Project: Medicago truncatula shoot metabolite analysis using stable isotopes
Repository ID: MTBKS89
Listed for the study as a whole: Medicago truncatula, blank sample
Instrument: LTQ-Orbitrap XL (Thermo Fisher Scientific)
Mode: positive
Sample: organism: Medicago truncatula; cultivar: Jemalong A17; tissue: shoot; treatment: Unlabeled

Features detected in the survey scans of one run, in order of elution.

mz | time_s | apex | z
506.224 | 1336 | 3.2e5 | 1
401.181 | 1336 | 2.8e5 | 1
439.128 | 1336 | 2.6e5 | -
446.239 | 1336 | 2.2e5 | 1
818.382 | 1336 | 1.8e5 | -
446.167 | 1336 | 1.4e5 | -
503.167 | 1336 | 1.3e5 | -
674.244 | 1336 | 1.2e5 | -
342.213 | 1338 | 7.8e5 | 1
347.168 | 1338 | 5.0e5 | 1
163.133 | 1338 | 2.7e5 | 1
404.156 | 1338 | 1.3e5 | -
369.153 | 1339 | 4.3e5 | 1
392.229 | 1339 | 4.1e5 | 1
651.267 | 1339 | 3.7e5 | -
417.119 | 1339 | 2.7e5 | 1
185.118 | 1339 | 2.7e5 | 1
572.225 | 1339 | 2.5e5 | 1
125.986 | 1339 | 2.2e5 | -
167.107 | 1339 | 1.8e5 | -
182.081 | 1341 | 8.3e5 | 1
572.189 | 1341 | 7.9e5 | 1
343.127 | 1341 | 5.6e5 | 1
303.134 | 1341 | 5.4e5 | 1
623.272 | 1341 | 2.3e5 | -
200.563 | 1341 | 1.5e5 | -
667.308 | 1341 | 1.3e5 | -
663.265 | 1341 | 1.3e5 | -
512.204 | 1343 | 2.7e5 | 1
376.180 | 1343 | 1.3e5 | -
405.151 | 1345 | 5.5e5 | 1
861.189 | 1345 | 2.8e5 | -
410.107 | 1345 | 2.1e5 | -
184.097 | 1345 | 1.6e5 | -
469.265 | 1345 | 1.6e5 | -
516.199 | 1345 | 1.4e5 | 1
370.114 | 1345 | 1.4e5 | -
374.145 | 1347 | 3.0e5 | 1
683.294 | 1347 | 2.5e5 | 1
452.213 | 1347 | 2.2e5 | -
350.218 | 1347 | 1.4e5 | -
355.173 | 1347 | 1.3e5 | -
361.140 | 1347 | 1.3e5 | 1
378.249 | 1347 | 1.3e5 | 1
571.107 | 1347 | 1.2e5 | -
624.287 | 1349 | 5.0e5 | 1
329.160 | 1349 | 4.6e5 | 1
347.171 | 1349 | 1.9e5 | 1
318.192 | 1349 | 1.8e5 | 1
462.198 | 1349 | 1.7e5 | -
445.171 | 1349 | 1.5e5 | -
153.128 | 1349 | 1.5e5 | -
333.191 | 1349 | 1.3e5 | -
336.192 | 1349 | 1.3e5 | -
408.187 | 1351 | 4.9e5 | 1
418.172 | 1351 | 2.3e5 | 1
413.143 | 1351 | 1.8e5 | -
436.219 | 1351 | 1.3e5 | -
480.209 | 1351 | 1.3e5 | -
546.209 | 1353 | 5.1e5 | 1
621.238 | 1353 | 3.0e5 | -
355.139 | 1353 | 2.5e5 | 1
644.314 | 1353 | 2.2e5 | -
471.136 | 1353 | 1.6e5 | -
339.093 | 1353 | 1.4e5 | -
519.317 | 1353 | 1.4e5 | 1
319.105 | 1353 | 1.2e5 | -
475.218 | 1355 | 4.7e5 | 1
457.208 | 1355 | 4.2e5 | 1
497.200 | 1355 | 3.9e5 | 1
520.276 | 1355 | 2.8e5 | 1
688.282 | 1355 | 1.4e5 | -
271.102 | 1358 | 4.7e5 | 2
538.229 | 1358 | 3.4e5 | -
371.207 | 1358 | 2.7e5 | -
209.154 | 1358 | 2.4e5 | 1
514.219 | 1358 | 1.7e5 | -
572.189 | 1358 | 1.7e5 | -
277.119 | 1358 | 1.5e5 | -
857.418 | 1358 | 1.3e5 | -
469.183 | 1360 | 3.3e5 | 1
486.209 | 1360 | 2.8e5 | -
544.230 | 1360 | 2.4e5 | 1
990.493 | 1360 | 1.4e5 | -
576.324 | 1362 | 2.7e5 | 1
147.138 | 1362 | 2.1e5 | -
553.204 | 1362 | 1.6e5 | 1
428.214 | 1362 | 1.2e5 | -
476.193 | 1363 | 6.5e5 | 1
314.139 | 1363 | 4.8e5 | 1
521.251 | 1363 | 3.0e5 | 1
244.118 | 1363 | 2.2e5 | -
861.189 | 1363 | 2.1e5 | -
498.175 | 1363 | 1.7e5 | -
493.219 | 1363 | 1.3e5 | -
373.150 | 1366 | 1.6e5 | -
367.151 | 1366 | 1.2e5 | -
217.073 | 1367 | 5.4e5 | 2
634.308 | 1367 | 5.3e5 | 1
450.198 | 1367 | 5.3e5 | 1
579.136 | 1367 | 5.1e5 | 1
473.203 | 1367 | 4.8e5 | 1
806.403 | 1367 | 3.3e5 | 1
478.229 | 1367 | 2.5e5 | 1
433.139 | 1367 | 2.2e5 | 1
415.161 | 1367 | 1.6e5 | -
789.377 | 1367 | 1.6e5 | 1
617.282 | 1367 | 1.6e5 | -
455.153 | 1367 | 1.5e5 | -
598.272 | 1367 | 1.3e5 | -
639.263 | 1367 | 1.2e5 | -
603.230 | 1369 | 5.5e5 | 1
714.335 | 1369 | 4.3e5 | 1
231.050 | 1369 | 3.1e5 | 1
461.109 | 1369 | 3.1e5 | 1
858.450 | 1369 | 2.3e5 | 1
697.308 | 1369 | 1.5e5 | 1
679.370 | 1369 | 1.5e5 | 1
351.156 | 1369 | 1.2e5 | -
249.061 | 1371 | 5.2e5 | 1
366.203 | 1371 | 3.3e5 | 1
343.127 | 1371 | 2.6e5 | 1
715.328 | 1371 | 2.3e5 | 1
182.082 | 1371 | 2.3e5 | -
872.429 | 1371 | 2.1e5 | 1
768.330 | 1371 | 1.8e5 | 1
371.207 | 1371 | 1.8e5 | -
778.372 | 1371 | 1.6e5 | -
455.192 | 1371 | 1.4e5 | 1
303.134 | 1371 | 1.3e5 | -
402.177 | 1372 | 5.9e5 | 1
379.101 | 1372 | 5.9e5 | 1
389.143 | 1372 | 3.9e5 | 1
677.257 | 1372 | 1.8e5 | 1
198.036 | 1372 | 1.5e5 | -
740.299 | 1372 | 1.2e5 | -
530.245 | 1374 | 5.2e5 | 1
405.130 | 1374 | 2.6e5 | -
668.183 | 1374 | 1.2e5 | -
305.150 | 1376 | 4.3e5 | 1
552.209 | 1376 | 3.5e5 | 1
609.146 | 1376 | 2.9e5 | 1
517.172 | 1376 | 2.1e5 | -
346.187 | 1376 | 1.6e5 | -
350.208 | 1376 | 1.2e5 | -
452.213 | 1378 | 3.0e5 | 1
408.112 | 1378 | 1.5e5 | -
1063.940 | 1378 | 1.4e5 | -
383.182 | 1378 | 1.3e5 | -
492.245 | 1380 | 4.8e5 | 1
665.283 | 1380 | 1.7e5 | 1
478.266 | 1380 | 1.6e5 | -
435.187 | 1380 | 1.4e5 | -
475.218 | 1380 | 1.3e5 | 1
544.230 | 1383 | 3.3e5 | 1
709.199 | 1383 | 2.5e5 | 1
744.236 | 1383 | 1.3e5 | -
354.176 | 1385 | 8.3e5 | 1
527.247 | 1385 | 5.6e5 | 1
550.323 | 1385 | 5.6e5 | 1
359.132 | 1385 | 2.8e5 | 1
272.110 | 1385 | 2.7e5 | 2
477.140 | 1385 | 1.9e5 | -
214.565 | 1385 | 1.4e5 | -
208.565 | 1385 | 1.4e5 | -
373.223 | 1385 | 1.3e5 | -
145.123 | 1387 | 5.2e5 | -
371.132 | 1387 | 2.6e5 | -
127.112 | 1387 | 1.7e5 | -
415.158 | 1389 | 6.9e5 | 1
236.578 | 1389 | 2.5e5 | -
521.333 | 1389 | 1.6e5 | -
989.497 | 1391 | 2.5e5 | 1
783.178 | 1391 | 2.2e5 | 1
530.214 | 1391 | 1.6e5 | -
181.123 | 1393 | 1.8e5 | -
349.132 | 1393 | 1.3e5 | -
183.186 | 1395 | 5.5e5 | -
306.192 | 1395 | 2.1e5 | 1
505.183 | 1395 | 1.8e5 | 1
490.229 | 1395 | 1.7e5 | 1
530.130 | 1395 | 1.6e5 | -
568.261 | 1395 | 1.4e5 | -
350.218 | 1395 | 1.2e5 | -
473.203 | 1397 | 5.3e5 | 1
498.402 | 1397 | 3.6e5 | 1
445.171 | 1397 | 2.8e5 | 1
462.198 | 1397 | 2.7e5 | 1
769.199 | 1397 | 2.2e5 | 1
299.161 | 1397 | 1.8e5 | -
206.082 | 1397 | 1.6e5 | -
234.076 | 1397 | 1.5e5 | -
453.344 | 1397 | 1.4e5 | -
558.209 | 1399 | 4.9e5 | 1
455.192 | 1399 | 2.5e5 | 1
618.240 | 1399 | 1.2e5 | -
755.296 | 1400 | 5.1e5 | 1
405.108 | 1400 | 4.2e5 | 1
414.271 | 1400 | 3.2e5 | 1
771.261 | 1400 | 2.8e5 | 1
421.080 | 1400 | 2.3e5 | -
405.116 | 1400 | 2.3e5 | 1
777.278 | 1400 | 2.2e5 | 1
442.193 | 1400 | 1.5e5 | -
411.125 | 1400 | 1.5e5 | 1
424.209 | 1400 | 1.4e5 | 1
223.571 | 1400 | 1.3e5 | -
386.134 | 1402 | 5.6e5 | 2
127.039 | 1402 | 4.9e5 | 1
379.151 | 1402 | 4.4e5 | 1
249.061 | 1402 | 4.2e5 | -
313.129 | 1402 | 2.5e5 | 1
569.211 | 1402 | 2.2e5 | -
213.040 | 1402 | 1.8e5 | -
105.018 | 1402 | 1.4e5 | -
227.128 | 1402 | 1.4e5 | -
615.214 | 1402 | 1.3e5 | -
440.250 | 1402 | 1.3e5 | 1
485.224 | 1402 | 1.2e5 | -
395.192 | 1403 | 5.7e5 | 1
781.312 | 1403 | 3.1e5 | 1
384.195 | 1403 | 1.9e5 | -
626.246 | 1405 | 5.4e5 | 1
609.219 | 1405 | 4.0e5 | 1
759.330 | 1405 | 2.0e5 | 1
399.142 | 1405 | 1.9e5 | 2
631.201 | 1405 | 1.2e5 | 1
933.375 | 1406 | 3.3e5 | 1
697.273 | 1406 | 2.9e5 | 1
605.318 | 1406 | 2.7e5 | 1
236.579 | 1406 | 2.3e5 | 2
127.112 | 1408 | 3.3e5 | 1
951.411 | 1408 | 1.7e5 | 1
679.263 | 1408 | 1.5e5 | 1
956.366 | 1408 | 1.5e5 | 1
505.135 | 1408 | 1.4e5 | 1
564.197 | 1408 | 1.3e5 | -
721.273 | 1408 | 1.2e5 | 1
225.071 | 1408 | 1.2e5 | -
785.346 | 1409 | 7.8e5 | 1
360.185 | 1409 | 7.3e5 | 1
807.328 | 1409 | 6.1e5 | 1
699.289 | 1409 | 5.7e5 | 1
431.123 | 1409 | 5.1e5 | 1
412.150 | 1409 | 4.4e5 | 2
357.155 | 1409 | 4.3e5 | -
823.292 | 1409 | 3.1e5 | 1
829.310 | 1409 | 2.9e5 | 1
431.132 | 1409 | 2.7e5 | -
752.354 | 1409 | 2.4e5 | 1
447.096 | 1409 | 2.1e5 | 1
584.238 | 1409 | 1.9e5 | 1
568.261 | 1409 | 1.6e5 | 1
506.203 | 1409 | 1.3e5 | -
608.235 | 1409 | 1.2e5 | -
314.139 | 1411 | 1.2e5 | -
469.265 | 1412 | 2.9e5 | 1
512.204 | 1412 | 2.1e5 | 1
486.292 | 1412 | 1.4e5 | -
413.203 | 1412 | 1.2e5 | -
813.189 | 1414 | 4.0e5 | 1
329.160 | 1414 | 2.1e5 | 1
347.171 | 1414 | 1.7e5 | -
364.197 | 1414 | 1.4e5 | -
248.113 | 1415 | 2.1e5 | -
535.146 | 1415 | 1.5e5 | -
474.198 | 1415 | 1.4e5 | -
1135.555 | 1417 | 1.4e5 | 1
686.267 | 1417 | 1.4e5 | -
467.250 | 1419 | 4.7e5 | -
182.191 | 1419 | 3.6e5 | -
430.172 | 1419 | 2.0e5 | -
654.240 | 1419 | 1.8e5 | -
619.203 | 1419 | 1.2e5 | -
345.145 | 1420 | 4.6e5 | 1
422.229 | 1420 | 3.0e5 | 1
442.229 | 1420 | 2.3e5 | 1
521.333 | 1420 | 1.6e5 | 1
425.203 | 1420 | 1.3e5 | -
468.245 | 1422 | 2.1e5 | 1
451.218 | 1422 | 1.8e5 | -
146.126 | 1422 | 1.7e5 | -
468.209 | 1422 | 1.6e5 | 1
829.310 | 1422 | 1.5e5 | 1
357.155 | 1423 | 7.4e5 | 1
412.150 | 1423 | 6.2e5 | 2
622.272 | 1423 | 5.8e5 | 1
431.132 | 1423 | 5.7e5 | 1
431.123 | 1423 | 5.0e5 | -
662.325 | 1423 | 4.9e5 | 1
127.112 | 1423 | 4.0e5 | 1
109.101 | 1423 | 3.2e5 | 1
711.289 | 1423 | 3.0e5 | 1
608.235 | 1423 | 2.6e5 | 2
216.567 | 1423 | 2.6e5 | -
1014.441 | 1423 | 2.4e5 | 1
830.404 | 1423 | 2.4e5 | 1
823.292 | 1423 | 2.4e5 | 1
207.138 | 1423 | 2.2e5 | -
525.230 | 1423 | 2.2e5 | -
236.579 | 1423 | 2.1e5 | -
447.096 | 1423 | 2.1e5 | 1
437.141 | 1423 | 2.0e5 | -
466.266 | 1423 | 1.5e5 | 1
804.319 | 1423 | 1.4e5 | -
446.088 | 1423 | 1.3e5 | -
581.304 | 1423 | 1.3e5 | -
940.371 | 1423 | 1.3e5 | 1
627.227 | 1423 | 1.2e5 | 1
526.220 | 1425 | 4.8e5 | 1
555.266 | 1425 | 2.3e5 | 1
572.293 | 1425 | 2.2e5 | 1
225.149 | 1425 | 1.5e5 | -
828.388 | 1425 | 1.2e5 | 1
863.356 | 1425 | 1.2e5 | 1
354.177 | 1426 | 3.6e5 | 1
458.224 | 1426 | 3.5e5 | 1
538.229 | 1426 | 2.0e5 | 1
441.197 | 1426 | 1.8e5 | 1
341.139 | 1426 | 1.5e5 | -
463.180 | 1426 | 1.5e5 | -
445.171 | 1426 | 1.2e5 | -
649.288 | 1428 | 8.1e5 | 1
452.214 | 1428 | 1.3e5 | 1
203.122 | 1430 | 2.2e5 | 1
431.192 | 1430 | 1.7e5 | -
536.235 | 1430 | 1.2e5 | 1
493.135 | 1432 | 4.0e5 | 1
769.199 | 1432 | 3.8e5 | 1
417.174 | 1432 | 1.5e5 | -
395.192 | 1434 | 7.0e5 | 1
624.230 | 1434 | 4.5e5 | 1
589.193 | 1434 | 4.2e5 | 1
377.181 | 1434 | 2.5e5 | -
499.240 | 1434 | 1.6e5 | -
1121.576 | 1434 | 1.2e5 | 1
753.167 | 1435 | 6.8e5 | 1
484.240 | 1435 | 3.1e5 | 1
236.063 | 1435 | 2.0e5 | -
379.139 | 1435 | 1.9e5 | -
656.256 | 1435 | 1.8e5 | 1
475.218 | 1435 | 1.6e5 | 1
416.265 | 1437 | 6.4e5 | 1
209.154 | 1437 | 4.9e5 | 1
854.403 | 1437 | 3.8e5 | -
868.382 | 1437 | 3.3e5 | 1
416.164 | 1437 | 3.1e5 | -
451.218 | 1437 | 2.8e5 | -
401.181 | 1437 | 2.4e5 | 1
496.276 | 1437 | 2.3e5 | -
492.245 | 1437 | 2.1e5 | -
468.245 | 1437 | 1.9e5 | 1
393.189 | 1437 | 1.9e5 | -
381.130 | 1437 | 1.3e5 | -
726.319 | 1437 | 1.2e5 | 1
456.157 | 1437 | 1.2e5 | -
153.128 | 1439 | 3.6e5 | 1
682.262 | 1439 | 2.8e5 | 1
397.150 | 1439 | 1.5e5 | 1
350.208 | 1441 | 5.6e5 | 1
627.313 | 1441 | 3.3e5 | 2
723.335 | 1441 | 2.7e5 | 1
327.132 | 1441 | 2.5e5 | 1
361.140 | 1441 | 2.3e5 | 1
1253.619 | 1441 | 2.0e5 | 1
572.292 | 1441 | 1.4e5 | -
631.275 | 1441 | 1.4e5 | -
737.314 | 1441 | 1.3e5 | 1
555.266 | 1441 | 1.2e5 | -
521.333 | 1443 | 3.1e5 | 1
609.219 | 1443 | 1.8e5 | 1
626.246 | 1443 | 1.6e5 | -
483.281 | 1443 | 1.4e5 | -
543.315 | 1443 | 1.3e5 | -
367.124 | 1445 | 4.0e5 | 2
717.276 | 1445 | 3.1e5 | 1
348.150 | 1445 | 2.6e5 | 2
409.208 | 1445 | 2.2e5 | 1
711.289 | 1445 | 2.1e5 | -
426.234 | 1445 | 2.0e5 | 1
716.304 | 1445 | 1.5e5 | -
294.192 | 1445 | 1.4e5 | -
391.197 | 1445 | 1.4e5 | 1
634.329 | 1445 | 1.3e5 | -
385.198 | 1445 | 1.2e5 | -
321.145 | 1446 | 3.9e5 | 1
663.267 | 1446 | 2.7e5 | 1
556.194 | 1446 | 2.4e5 | 1
603.172 | 1446 | 1.9e5 | -
638.209 | 1446 | 1.5e5 | 1
387.153 | 1446 | 1.4e5 | -
229.073 | 1448 | 8.2e5 | 2
854.403 | 1448 | 8.1e5 | 1
231.050 | 1448 | 7.4e5 | 1
135.117 | 1448 | 4.5e5 | 1
374.218 | 1448 | 3.9e5 | 1
383.171 | 1448 | 3.8e5 | 1
105.018 | 1448 | 3.3e5 | -
457.139 | 1448 | 2.8e5 | 1
365.160 | 1448 | 2.8e5 | 1
